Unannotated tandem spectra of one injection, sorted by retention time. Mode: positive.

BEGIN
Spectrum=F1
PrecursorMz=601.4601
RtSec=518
599.418=14
595.062=6
570.393=6
438.787=6
347.214=13
345.199=10
344.183=7
343.194=6
319.183=12
318.214=6
318.173=26
317.173=100
316.149=6
278.883=7
236.105=6
219.065=8
209.118=6
209.078=7
205.043=7
139.918=7
137.881=6
115.113=6
END

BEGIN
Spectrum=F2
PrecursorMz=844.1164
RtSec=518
842.582=100
841.723=34
841.603=77
840.556=34
837.175=32
818.534=32
811.534=30
806.568=29
718.512=29
702.857=32
700.508=28
671.462=29
499.382=28
365.142=31
362.939=28
265.961=37
263.176=28
243.164=29
234.254=33
226.951=99
185.026=28
158.959=28
END

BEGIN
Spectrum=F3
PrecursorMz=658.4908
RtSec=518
656.465=17
655.940=8
655.448=27
654.672=7
607.394=10
593.426=15
591.435=7
551.330=9
543.378=8
505.370=8
503.374=9
495.292=7
495.280=7
411.361=9
403.241=8
402.228=31
401.230=100
373.200=12
272.205=8
243.170=7
215.148=8
173.151=7
END

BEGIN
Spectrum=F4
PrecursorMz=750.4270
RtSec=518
748.519=12
747.517=15
746.530=8
712.384=26
711.381=42
710.383=55
709.380=100
703.476=9
695.360=9
694.341=24
693.352=23
686.422=15
685.432=21
487.175=7
472.160=8
441.294=8
431.122=9
409.225=7
333.074=7
331.149=10
226.946=7
147.120=9
END

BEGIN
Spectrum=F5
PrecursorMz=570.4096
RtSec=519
568.908=34
568.430=34
566.898=38
553.784=36
553.611=40
524.116=36
506.391=63
506.059=39
505.381=61
500.374=46
432.345=33
430.912=43
426.334=35
398.389=33
397.388=35
384.295=36
270.995=36
241.193=34
226.955=100
197.080=38
158.966=55
129.989=36
END

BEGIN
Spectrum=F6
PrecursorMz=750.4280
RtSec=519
748.513=20
747.547=9
747.533=10
747.513=19
712.387=19
711.373=47
710.385=48
709.378=100
697.359=8
695.343=8
694.358=11
693.347=24
687.444=9
686.439=13
685.437=17
678.328=12
660.955=8
643.455=9
489.186=7
487.175=11
331.141=8
315.051=7
END

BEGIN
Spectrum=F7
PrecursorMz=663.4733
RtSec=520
663.476=50
661.456=58
660.491=17
659.482=18
611.871=16
607.386=18
593.444=23
551.324=27
496.273=15
495.265=100
440.214=20
439.198=39
383.140=49
377.226=21
331.196=16
327.083=35
325.086=14
251.046=18
233.071=19
226.951=22
188.988=14
71.020=15
END

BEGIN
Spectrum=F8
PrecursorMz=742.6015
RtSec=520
724.955=14
679.514=16
562.518=18
546.521=18
544.557=18
544.506=42
486.287=28
485.287=30
484.276=19
483.328=15
471.345=14
443.299=14
345.195=14
304.974=16
280.259=19
263.254=22
262.253=100
257.740=14
250.255=38
228.270=15
196.093=14
119.086=15
END

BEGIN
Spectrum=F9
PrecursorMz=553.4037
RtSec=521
551.467=10
551.388=10
550.620=6
550.435=5
470.468=6
433.678=5
315.182=6
314.184=19
313.178=100
312.293=5
312.171=9
311.302=5
309.232=5
300.186=6
299.351=6
264.211=5
263.201=10
214.816=7
159.937=8
148.146=5
137.095=5
133.111=5
END

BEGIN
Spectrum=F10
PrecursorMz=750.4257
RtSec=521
748.615=8
748.529=14
748.509=16
747.520=20
746.519=7
715.528=7
712.382=24
711.379=79
710.385=43
709.380=100
695.347=7
694.359=10
693.352=25
685.440=18
647.470=8
573.242=8
487.194=10
401.227=7
387.215=9
331.140=19
315.069=9
269.092=8
END

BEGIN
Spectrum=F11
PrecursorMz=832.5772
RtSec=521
829.598=26
828.887=24
785.595=23
767.397=24
765.565=31
764.562=100
729.287=21
662.423=21
632.435=24
630.439=23
579.960=20
575.308=26
557.346=20
519.328=20
463.301=23
368.203=20
305.160=20
289.912=21
281.122=20
226.948=27
219.063=27
216.926=23
END

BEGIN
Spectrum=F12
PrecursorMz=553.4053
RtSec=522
551.637=7
551.364=4
315.178=5
315.114=3
314.183=19
313.948=3
313.179=100
312.307=4
312.171=5
311.959=3
309.288=4
298.927=3
297.793=3
263.198=5
250.150=3
239.239=3
193.161=3
182.210=4
170.926=3
151.880=3
118.975=3
54.913=3
END

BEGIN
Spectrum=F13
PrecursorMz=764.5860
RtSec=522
762.569=100
762.526=84
762.172=41
762.036=42
761.536=85
761.050=39
760.591=44
760.550=59
745.175=65
647.471=53
630.471=40
602.404=46
513.322=41
485.323=46
439.278=39
377.213=45
344.194=42
309.159=39
287.082=46
255.240=39
123.079=50
46.948=44
END

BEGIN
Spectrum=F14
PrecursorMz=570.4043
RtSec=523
568.315=23
567.393=26
550.420=25
503.441=27
411.357=27
402.205=26
366.138=25
362.923=27
315.202=25
313.253=35
302.174=25
294.939=43
289.154=23
287.156=58
275.113=27
261.154=42
229.082=25
227.969=26
226.952=100
190.975=30
158.964=27
129.987=35
END

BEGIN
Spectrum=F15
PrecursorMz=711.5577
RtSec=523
709.524=26
708.561=41
686.792=39
646.450=36
645.449=54
644.438=44
643.424=52
629.418=34
579.461=31
440.196=29
431.271=36
430.254=30
429.336=24
429.283=33
403.268=24
401.227=43
389.234=24
363.835=25
357.220=32
234.080=24
233.077=100
147.894=26
END

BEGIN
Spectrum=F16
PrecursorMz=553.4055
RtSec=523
551.646=18
551.456=10
551.353=26
551.283=9
550.634=23
550.409=15
485.353=9
471.340=13
314.185=45
313.180=100
303.302=10
298.332=9
292.195=12
277.215=9
273.141=10
263.195=10
194.074=10
184.081=9
158.965=8
142.937=13
103.929=8
96.091=11
END

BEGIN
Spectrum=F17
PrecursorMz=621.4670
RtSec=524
619.827=9
619.456=100
618.428=8
580.436=8
579.525=8
519.338=7
497.307=7
434.348=10
433.345=15
395.351=9
383.325=7
341.180=10
336.231=8
335.186=7
335.145=8
295.181=8
265.963=8
211.094=12
163.119=9
161.136=8
155.031=8
142.938=13
END

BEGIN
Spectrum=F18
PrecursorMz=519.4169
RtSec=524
517.382=9
516.381=11
339.000=8
310.139=10
289.056=8
283.260=11
265.158=9
264.232=10
264.167=34
263.160=100
206.947=8
201.050=8
195.134=9
192.231=8
181.111=11
159.118=8
150.047=10
128.952=9
107.083=10
107.062=9
102.092=12
86.026=8
END

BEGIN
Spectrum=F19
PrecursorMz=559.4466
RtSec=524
557.423=11
556.643=12
493.372=11
455.289=10
445.225=11
433.289=11
412.374=17
411.378=12
316.170=11
304.165=9
303.178=9
277.168=9
277.145=9
276.163=23
275.162=100
263.138=13
262.160=10
261.146=22
253.195=11
224.875=9
199.079=12
129.986=12
END

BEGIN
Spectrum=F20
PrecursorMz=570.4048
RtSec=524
568.340=30
567.903=19
567.451=20
539.525=29
538.781=24
495.964=22
473.280=25
433.922=19
430.912=20
400.193=20
347.215=19
331.221=19
317.170=21
312.289=28
287.166=19
275.162=19
246.110=24
227.954=35
227.117=24
226.953=100
158.964=79
129.988=21
END

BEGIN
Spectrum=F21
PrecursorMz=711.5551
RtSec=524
709.573=15
708.585=19
695.926=18
686.793=25
686.467=15
645.439=22
644.438=47
643.433=100
457.259=16
431.274=22
430.275=24
430.083=20
417.221=16
403.251=16
402.224=21
401.232=23
361.291=17
241.051=15
233.075=86
213.062=16
189.166=15
129.990=17
END

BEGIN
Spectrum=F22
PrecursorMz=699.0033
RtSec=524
697.470=100
696.960=16
696.542=18
696.463=22
696.149=15
695.992=16
695.517=23
685.676=15
669.970=15
624.956=15
561.396=15
545.439=17
419.234=21
417.227=38
415.207=21
362.979=14
358.902=14
317.168=19
249.114=14
226.950=42
158.960=14
153.132=15
END

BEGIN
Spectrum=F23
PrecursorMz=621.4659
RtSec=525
619.448=100
618.470=17
618.433=25
538.292=10
473.406=10
461.368=11
451.358=16
434.344=12
433.344=33
431.304=11
398.489=10
375.770=11
333.356=12
333.171=10
321.165=11
267.153=12
226.959=10
211.096=37
207.107=10
177.050=10
129.993=10
63.054=11
END

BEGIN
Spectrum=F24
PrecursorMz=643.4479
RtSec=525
641.489=11
632.410=6
597.840=6
577.688=7
524.412=6
474.324=6
433.330=6
387.213=6
385.235=7
364.211=6
361.199=10
346.200=8
345.193=5
333.170=9
316.153=6
283.270=7
234.078=22
233.077=100
226.951=6
159.118=7
147.117=5
116.904=5
END

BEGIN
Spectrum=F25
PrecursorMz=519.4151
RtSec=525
517.518=8
517.287=8
489.445=7
397.326=7
377.325=7
363.210=8
355.283=9
309.170=7
267.999=7
265.172=7
264.164=12
263.245=9
263.162=100
258.980=11
257.868=8
217.110=9
217.077=8
159.932=9
155.983=7
151.114=6
149.018=7
131.086=7
END

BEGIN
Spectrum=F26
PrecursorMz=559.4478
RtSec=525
545.365=9
541.439=12
538.311=13
495.309=10
365.138=10
301.169=9
301.073=9
285.141=13
276.162=27
275.160=100
273.141=10
262.154=14
261.149=19
252.104=13
249.142=10
243.831=9
235.053=11
231.206=10
226.947=10
225.165=11
216.919=9
109.059=11
END

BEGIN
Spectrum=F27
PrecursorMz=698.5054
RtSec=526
696.504=30
695.936=17
695.536=31
684.266=17
673.468=16
670.381=20
643.417=18
617.077=16
527.399=16
524.376=19
422.814=16
417.226=45
415.206=20
359.234=17
358.224=16
350.226=18
311.293=16
294.937=20
275.275=17
267.146=18
226.950=100
158.967=17
END

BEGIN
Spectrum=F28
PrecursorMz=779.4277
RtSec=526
777.825=16
777.594=15
777.535=25
776.574=20
776.513=14
775.543=22
760.489=14
737.571=15
693.997=14
672.452=15
644.434=39
643.528=14
643.433=100
625.513=17
529.351=15
501.286=18
499.288=15
441.361=14
383.831=16
234.078=14
233.075=35
129.991=28
END

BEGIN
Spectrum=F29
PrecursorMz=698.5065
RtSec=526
696.702=36
696.651=47
696.533=31
695.543=57
695.427=68
695.129=33
691.115=45
690.788=29
595.663=39
430.914=50
421.241=34
418.283=31
417.220=51
415.213=40
405.326=29
401.220=43
362.923=52
361.192=31
294.931=55
283.129=35
239.125=42
226.951=100
END

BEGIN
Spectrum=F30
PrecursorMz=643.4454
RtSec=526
641.912=13
641.453=28
640.482=15
640.432=12
577.392=12
433.508=12
389.232=22
387.208=24
365.147=16
361.218=22
359.216=13
354.156=14
333.172=26
234.083=31
233.075=100
226.956=15
181.950=16
164.926=13
151.116=14
133.053=15
132.996=12
129.989=13
END

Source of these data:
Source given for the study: LapTop
Mass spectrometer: maXis
Study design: 47 runs from 96-well plate positions, measured on a maXis instrument.
Dataset: LapTop v2
